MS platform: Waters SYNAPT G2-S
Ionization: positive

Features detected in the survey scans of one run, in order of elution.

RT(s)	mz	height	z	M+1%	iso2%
712	105.026	1.6e3	-	-	-
712	257.188	8.3e2	-	-	-
714	365.139	2.5e4	1	20	2
714	381.114	6.7e3	1	22	-
714	848.549	4.9e3	1	49	-
714	325.213	3.2e3	1	20	-
714	163.070	3.1e3	1	9	-
714	357.173	1.3e3	-	-	-
714	326.378	5.4e2	-	-	-
714	962.450	4.7e2	-	-	-
714	869.477	4.5e2	-	-	-
716	804.520	3.9e3	1	49	-
716	760.490	2.6e3	1	40	-
716	978.433	7.8e2	1	55	-
716	358.176	5.2e2	-	-	-
718	399.256	2.1e4	1	20	-
718	505.195	1.2e4	1	21	7
718	395.212	9.0e3	1	24	-
718	489.220	8.3e3	1	25	-
718	299.161	4.3e3	-	-	-
718	484.264	2.7e3	1	31	-
718	225.109	1.3e3	-	-	-
718	199.069	1.0e3	-	-	-
718	161.090	9.8e2	-	-	-
718	467.237	9.4e2	1	37	-
718	716.458	8.5e2	-	-	-
718	963.459	5.2e2	-	-	-
720	335.127	7.1e4	1	17	3
720	351.102	2.7e4	1	15	-
720	149.017	1.1e4	-	-	-
720	421.239	7.8e3	1	23	-
720	163.033	2.5e3	-	-	-
720	91.047	2.3e3	-	-	-
720	177.086	2.2e3	-	-	-
720	269.207	1.1e3	-	-	-
720	205.081	7.7e2	-	-	-
720	672.434	6.1e2	-	-	-
723	313.236	1.8e3	-	-	-
723	405.268	1.4e3	-	-	-
723	361.240	1.1e3	-	-	-
723	329.210	5.9e2	-	-	-
725	219.170	7.8e2	-	-	-
727	388.399	3.2e3	1	18	-
728	277.214	7.9e2	-	-	-
730	301.141	2.3e4	1	14	-
730	149.017	7.9e3	1	8	-
730	317.116	2.3e3	-	-	-
730	163.033	1.6e3	-	-	-
730	121.022	1.3e3	-	-	-
730	255.230	4.6e2	-	-	-
732	273.183	4.3e3	-	-	-
732	255.173	7.0e2	-	-	-
736	252.157	1.2e3	-	-	-
736	191.139	1.0e3	-	-	-
736	790.580	9.8e2	-	-	-
736	340.397	6.1e2	-	-	-
737	228.266	4.8e2	-	-	-
737	109.069	4.6e2	-	-	-
738	746.553	2.1e3	1	36	-
739	181.117	7.2e2	-	-	-
740	702.525	3.6e3	1	35	13
740	723.451	8.6e2	1	33	-
740	378.266	6.2e2	-	-	-
740	214.212	4.6e2	-	-	-
740	685.497	5.7e2	-	-	-
740	679.430	4.8e2	-	-	-
742	575.119	7.2e3	1	27	-
742	658.496	5.1e3	1	30	10
742	613.077	4.9e3	1	30	-
742	597.102	4.4e3	1	27	-
742	592.146	3.5e3	1	29	-
742	609.323	9.9e2	-	-	-
742	620.178	6.7e2	-	-	-
742	295.188	6.0e2	-	-	-
744	614.466	5.3e3	1	40	-
744	635.396	1.2e3	-	-	-
744	591.366	8.2e2	-	-	-
744	810.596	7.5e2	-	-	-
744	597.437	4.8e2	-	-	-
746	570.437	4.9e3	1	39	-
746	526.409	4.4e3	1	21	-
746	766.563	1.3e3	-	-	-
746	547.339	9.5e2	-	-	-
746	575.394	8.3e2	-	-	-
746	509.381	6.8e2	-	-	-
746	369.130	6.2e2	-	-	-
749	227.197	3.1e3	1	18	-
749	722.532	1.3e3	1	31	-
749	487.335	5.2e2	-	-	-
750	483.384	5.1e2	-	-	-
751	678.500	1.2e3	1	53	-
752	590.444	1.6e3	1	47	-
752	634.472	1.5e3	1	42	-
752	228.229	1.2e3	1	17	-
752	482.381	7.2e2	-	-	-
752	369.355	6.7e2	-	-	-
752	235.167	5.9e2	-	-	-
752	269.246	5.8e2	-	-	-
752	427.288	4.6e2	-	-	-
752	595.392	5.0e2	2	66	-
